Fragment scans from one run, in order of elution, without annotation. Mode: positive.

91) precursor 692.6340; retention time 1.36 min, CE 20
59.0501 6
71.0834 100
73.0292 9
89.0604 6
104.8895 5
133.0865 11
205.1070 7
235.0913 6
373.7658 6
471.9683 6

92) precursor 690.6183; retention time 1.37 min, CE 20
50.9045 32
59.0500 37
89.0603 100
93.9040 30
96.9205 27
100.1293 29
117.0912 33
133.0859 87
171.1375 50
177.1121 57
227.2019 34
255.2317 67
259.1714 41
496.9261 34

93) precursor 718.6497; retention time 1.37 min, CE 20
89.0603 80
133.0859 100
169.0182 22
177.1120 45
184.0738 32
191.8149 22
227.1998 29
255.2313 28

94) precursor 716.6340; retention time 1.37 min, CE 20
59.0501 32
79.0430 15
79.9410 17
87.0451 17
89.0605 30
101.0603 100
117.0914 28
119.0855 16
133.0861 39
175.1323 16
177.9548 14
204.0846 16
227.2009 36
241.8583 18
312.3225 17
541.0046 16
572.0912 15

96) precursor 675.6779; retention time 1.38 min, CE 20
59.0500 24
59.0654 6
73.0293 7
87.0444 10
89.0603 38
117.0913 22
133.0863 35
135.0685 6
140.8519 7
175.1338 7
177.1120 16
227.2004 100
239.1485 8
319.7521 8
422.3397 8

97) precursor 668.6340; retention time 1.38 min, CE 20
57.0580 42
87.0446 47
89.0605 87
133.0858 93
166.9290 42
185.1632 40
199.1333 57
200.9039 45
215.1274 48
227.2005 100
255.2324 60
256.2373 47
347.3254 45
369.2988 74
401.8876 43
533.2936 53
643.6926 44
647.5654 48

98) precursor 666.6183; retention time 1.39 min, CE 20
59.0500 100
73.0292 11
89.0602 20
100.0915 11
115.0756 18
117.0914 58
133.0861 16
170.8755 11
175.1330 26
191.0017 13
196.8519 11
233.1748 17
255.2318 18

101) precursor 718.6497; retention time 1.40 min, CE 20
59.0501 34
89.0605 100
117.0916 37
133.0860 96
177.1121 63
184.0745 35
185.1312 32
199.1692 39
227.2003 43
249.0713 34
255.2314 37
394.1324 28
403.3346 31
449.0341 31
523.7560 33
599.4111 34

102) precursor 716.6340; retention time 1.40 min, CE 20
53.9148 16
59.0500 39
89.0602 39
101.0601 100
117.0914 22
132.0620 17
133.0863 46
175.1338 16
177.1133 20
387.1756 17

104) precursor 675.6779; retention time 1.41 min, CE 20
59.0501 15
87.0448 9
89.0604 34
117.0913 15
133.0323 5
133.0859 38
163.1316 5
175.1331 10
177.1121 14
227.2005 100
228.2048 9
233.1756 5
239.1487 6
287.1498 8
518.8876 6
547.2617 5

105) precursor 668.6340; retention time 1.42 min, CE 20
59.0499 51
76.9077 55
89.0602 68
133.0864 68
199.1329 89
227.2001 100
239.1432 51
255.2325 66
395.3198 58
409.3297 74

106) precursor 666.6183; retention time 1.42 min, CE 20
50.9237 12
59.0501 100
80.9488 14
88.0353 12
108.0980 11
115.0753 18
117.0915 57
133.0858 20
175.1327 32
233.1742 17
255.2339 12
285.9230 13
519.0465 13
556.5284 13

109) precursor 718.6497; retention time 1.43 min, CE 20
71.0825 100
71.0856 13
82.0548 6
89.0603 22
133.0862 19
152.0682 6
170.8638 6
177.1126 11
218.9214 6
227.2008 9
346.2548 7
401.9613 6
491.2412 6

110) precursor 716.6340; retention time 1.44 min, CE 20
59.0501 47
89.0601 17
101.0602 100
117.0911 39
133.0867 25
151.9291 13
175.1322 16
177.1135 16
227.2005 23
228.2576 13

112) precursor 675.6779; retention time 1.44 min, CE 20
59.0501 15
63.0269 5
73.0294 5
87.0446 9
89.0602 38
117.0913 15
118.0947 5
133.0860 33
177.1120 13
227.2007 100
228.2043 13
239.1502 5
323.9156 6
345.1211 5
544.4226 5

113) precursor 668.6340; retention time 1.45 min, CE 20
58.9938 41
59.0500 58
87.0449 43
115.0756 41
133.0863 93
197.1192 36
199.1326 50
201.2089 44
227.2003 100
255.2320 69
461.9193 43

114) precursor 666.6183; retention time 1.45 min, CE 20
59.0500 100
89.0604 17
110.1316 9
117.0912 59
126.1080 10
133.0861 17
175.1331 20
188.9398 9
227.2004 15
233.1754 14
350.8338 11
405.8090 14
510.7041 11

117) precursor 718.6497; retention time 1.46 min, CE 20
50.9516 25
57.0708 34
71.0234 25
83.0186 26
83.9491 28
87.0448 38
89.0603 89
103.1158 30
133.0860 100
184.0726 36
227.1996 40
255.2328 31
663.3065 30

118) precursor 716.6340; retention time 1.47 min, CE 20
58.9695 7
59.0500 19
71.0781 23
71.0830 100
79.8949 6
87.0447 9
89.0602 10
101.0602 49
101.0970 7
117.0913 12
133.0865 14
211.8393 7
227.2004 14
297.3546 7
473.1049 7
477.1685 8
514.8679 7
515.8892 7
540.3593 8

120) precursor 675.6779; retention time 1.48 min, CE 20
59.0500 11
65.0278 6
87.0447 14
89.0604 41
114.1222 6
115.9374 7
117.0914 15
118.8741 7
133.0858 40
175.1340 6
177.1121 9
227.2004 100
228.2041 14
411.1679 7
510.8469 7

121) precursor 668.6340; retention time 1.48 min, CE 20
89.0604 67
133.0854 57
199.1328 76
203.0771 38
227.1994 59
255.2325 100
256.2344 43
324.8805 48
337.3503 54
369.2992 60
461.7209 53

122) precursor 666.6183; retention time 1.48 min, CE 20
53.0234 11
59.0501 100
60.0535 15
76.0570 12
89.0604 20
97.8702 11
117.0910 64
118.0949 13
133.0862 18
175.1328 40
214.8167 12
233.1747 18
281.1348 12

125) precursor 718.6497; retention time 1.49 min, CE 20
89.0602 99
133.0861 100
227.2003 48
255.2309 69
295.2217 31
422.4625 30
523.8592 34

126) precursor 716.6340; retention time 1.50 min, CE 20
59.0500 77
89.0601 25
101.0602 100
126.8630 19
133.0860 36
175.1320 25
227.2001 32
333.0019 24
350.2538 21
545.1801 21
704.1036 21

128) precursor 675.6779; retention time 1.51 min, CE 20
59.0500 26
66.8935 12
89.0602 47
107.9602 11
115.0754 11
117.0912 36
133.0858 54
175.1328 15
177.1124 24
227.2008 100
290.1521 14

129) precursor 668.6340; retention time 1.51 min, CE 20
89.0605 100
133.0865 39
177.1117 42
215.1283 47
255.2328 46
369.2995 50
577.1295 38

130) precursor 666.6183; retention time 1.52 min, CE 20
59.0501 100
89.0603 13
115.0757 20
117.0913 58
133.0861 19
173.0255 12
175.1329 39
177.1122 18
233.1759 20

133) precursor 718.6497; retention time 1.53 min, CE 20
55.0212 37
89.0604 100
133.0860 60
255.2328 55

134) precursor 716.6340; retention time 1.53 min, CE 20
59.0501 46
89.0604 24
101.0604 100
114.9775 16
117.0916 32
133.0859 36
170.0624 14
175.1326 19
193.1920 16
227.2000 23

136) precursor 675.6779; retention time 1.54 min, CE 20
59.0501 31
71.0790 100
71.0835 56
71.0861 28
89.0603 28
107.0704 9
117.0914 40
133.0858 17
175.1335 11
227.2006 36

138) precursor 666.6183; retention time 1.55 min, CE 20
59.0500 100
87.0448 15
89.0603 20
99.0807 15
113.9758 11
115.0761 13
117.0914 69
118.0942 15
133.0860 15
168.9965 12
170.1819 10
175.1331 42
233.1756 18
239.0004 12
255.2326 15
398.4184 14

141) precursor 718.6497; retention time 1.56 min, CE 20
89.0605 100
113.0140 38
133.0858 76
255.2320 51
379.4473 40

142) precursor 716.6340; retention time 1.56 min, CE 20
57.0343 14
59.0500 48
87.0445 18
89.0604 26
101.0602 100
117.0908 20
121.0326 13
133.0858 39
175.1328 15
177.1116 16
227.2007 20
230.2864 13
242.9721 13
346.7101 15
599.9114 14

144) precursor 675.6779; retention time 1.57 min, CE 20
59.0501 60
89.0603 90
117.0911 100
133.0861 74
227.2017 68
257.8791 31
459.0954 28

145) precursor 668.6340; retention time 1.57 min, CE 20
59.0499 9
71.0796 100
71.0836 17
89.0601 7
109.1008 6
117.0915 8
133.0863 9
166.9293 7
199.1320 11
215.1278 6
238.9631 7
255.2310 11
369.3009 10

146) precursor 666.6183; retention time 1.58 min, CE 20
59.0500 100
89.0602 17
102.0684 14
117.0911 66
133.0864 17
175.1334 26
195.8865 10
233.1733 15
453.3859 12
454.4478 11

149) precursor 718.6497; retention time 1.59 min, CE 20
62.8984 31
81.9791 36
89.0604 100
133.0863 80
177.1127 69
229.7761 39
355.4410 44
401.7809 40
515.5706 42
541.2530 34
649.5386 40

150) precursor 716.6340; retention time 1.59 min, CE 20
59.0501 51
89.0604 35
101.0602 100
115.0750 15
117.0910 37
133.0860 36
227.2006 19
252.0209 16
295.0338 15
296.0517 14
416.2730 15
438.8922 16
455.3747 18
698.3065 17

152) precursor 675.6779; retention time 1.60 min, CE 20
59.0501 100
85.0775 35
89.0602 39
90.9844 28
117.0914 90
160.0305 37
163.2014 36

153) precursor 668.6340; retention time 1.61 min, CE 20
59.0499 54
133.0865 73
199.1325 100
214.1351 50
237.9270 50
391.4307 57
563.4962 57

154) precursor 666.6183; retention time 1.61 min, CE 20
59.0501 76
71.0771 52
71.0818 100
80.9485 9
99.8715 8
117.0915 48
133.0854 9
175.1330 31
233.1743 12
234.1779 11
292.9886 8
328.8470 10
333.8394 8
348.3279 9
357.0529 10
466.3218 10
470.3519 9
524.7833 10

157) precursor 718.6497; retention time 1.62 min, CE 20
71.0864 30
80.9489 33
89.0604 80
126.8606 34
129.8445 31
133.0859 100
255.2313 38
274.1508 29
446.8838 32
690.1674 33

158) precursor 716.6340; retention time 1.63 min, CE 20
59.0500 69
68.8893 15
78.0873 15
89.0603 27
101.0602 100
115.0757 19
117.0911 29
133.0860 58
175.1333 22
177.1122 22
227.1993 21
285.9336 16
309.2800 15
536.9539 19

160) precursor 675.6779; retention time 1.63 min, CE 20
59.0500 73
89.0602 59
107.9283 29
115.8612 27
117.0914 100
133.0863 48
175.1332 38
437.5027 32
440.6501 35
456.5302 31
474.7256 31
485.9752 33
661.0619 35

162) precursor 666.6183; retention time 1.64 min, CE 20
55.9731 10
59.0500 100
67.0420 10
73.9854 12
115.0755 14
117.0912 62
175.1329 39
176.1361 10
204.0441 13
210.0518 11
227.1995 11
380.7074 12

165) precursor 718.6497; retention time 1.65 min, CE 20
88.0544 45
133.0857 100
150.9601 43
156.0874 40
165.1531 46
255.2317 51
262.1252 39
542.6795 42
661.0901 56
712.2482 46

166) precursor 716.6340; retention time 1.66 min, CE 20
59.0498 38
89.0601 44
101.0600 100
133.0864 31
227.0839 17
227.2011 44
252.3195 16
459.2680 18
582.5895 19

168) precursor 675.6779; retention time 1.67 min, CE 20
59.0501 67
117.0912 100
133.0862 30
148.9518 19
229.9743 22
323.1822 21
399.0620 25
454.9989 25

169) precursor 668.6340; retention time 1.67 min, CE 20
59.0500 70
67.9008 64
83.0315 66
89.0602 100
175.1322 59
199.1319 90
218.9267 57
227.2004 85
661.8953 70

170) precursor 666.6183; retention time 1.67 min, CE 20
59.0501 100
72.8957 11
87.0448 11
89.0603 9
115.0758 13
117.0912 58
133.0860 11
136.8954 10
175.1326 37
233.1742 21
299.2654 10
311.8633 11
326.0743 11
327.2659 11
352.3259 10
409.2688 10
426.1533 12

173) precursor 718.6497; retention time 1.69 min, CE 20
59.0500 60
89.0604 66
133.0862 100
184.0901 36
215.2566 35
255.2316 57
554.4005 38
654.7350 32

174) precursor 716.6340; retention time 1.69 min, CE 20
59.0502 52
89.0604 22
101.0603 100
117.0913 24
133.0861 40
152.8455 13
175.1332 16
177.1126 22
227.2006 21
233.1763 17
316.8623 15
599.0092 15

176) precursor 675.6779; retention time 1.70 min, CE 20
59.0500 100
65.9006 21
69.8927 26
89.0604 45
117.0910 85
175.1333 49
177.1117 28
292.0388 25
548.6254 28
609.6746 26

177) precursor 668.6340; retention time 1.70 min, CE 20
59.0500 78
61.0307 62
89.0605 100
133.0862 83
183.1636 52
199.1325 83
215.1272 75
310.2720 57
327.2478 67
366.8782 58
369.3025 60

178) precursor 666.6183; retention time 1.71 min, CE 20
59.0500 100
77.0188 9
83.0762 9
87.0445 10
89.0604 16
116.9686 12
117.0912 62
175.1340 25
211.8597 10
233.1739 16
398.9157 10

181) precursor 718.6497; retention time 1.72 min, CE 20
71.0793 100
89.0603 18
133.0864 12
177.1127 9
255.2327 7
304.2961 5
357.8152 7
518.5248 7
643.0883 7

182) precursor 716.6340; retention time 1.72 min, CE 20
59.0502 53
89.0604 29
101.0602 100
117.0915 25
133.0862 48
153.1711 14
175.1332 15
177.1124 25
227.2016 21
304.3797 15
314.6601 14
373.1343 14
454.4694 14
503.2980 15
527.3324 14
648.5248 14

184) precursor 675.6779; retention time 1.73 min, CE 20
59.0501 100
81.9670 30
89.0603 43
94.0464 26
105.8987 31
117.0913 67
133.0863 40
177.8152 27
286.1501 32
323.1849 36
528.7682 31
604.5729 32

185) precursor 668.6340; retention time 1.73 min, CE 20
63.0808 67
67.9831 53
89.0604 93
133.0855 73
199.1335 100
246.9484 72
255.2312 75
368.8105 73
384.3314 57
533.4808 60
563.5020 78

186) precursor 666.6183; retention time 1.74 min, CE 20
57.0534 12
59.0500 100
78.8906 11
113.8894 10
115.0756 17
117.0910 62
133.0861 19
156.0667 9
175.1333 34
233.1736 11
266.8611 9
387.7899 10
492.3144 10

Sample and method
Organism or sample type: Homo sapiens
Mass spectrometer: Thermo Q Exactive Plus Orbitrap
Sample: clinical group: obese; material: adipose tissue; depot location: Visceral
Dataset: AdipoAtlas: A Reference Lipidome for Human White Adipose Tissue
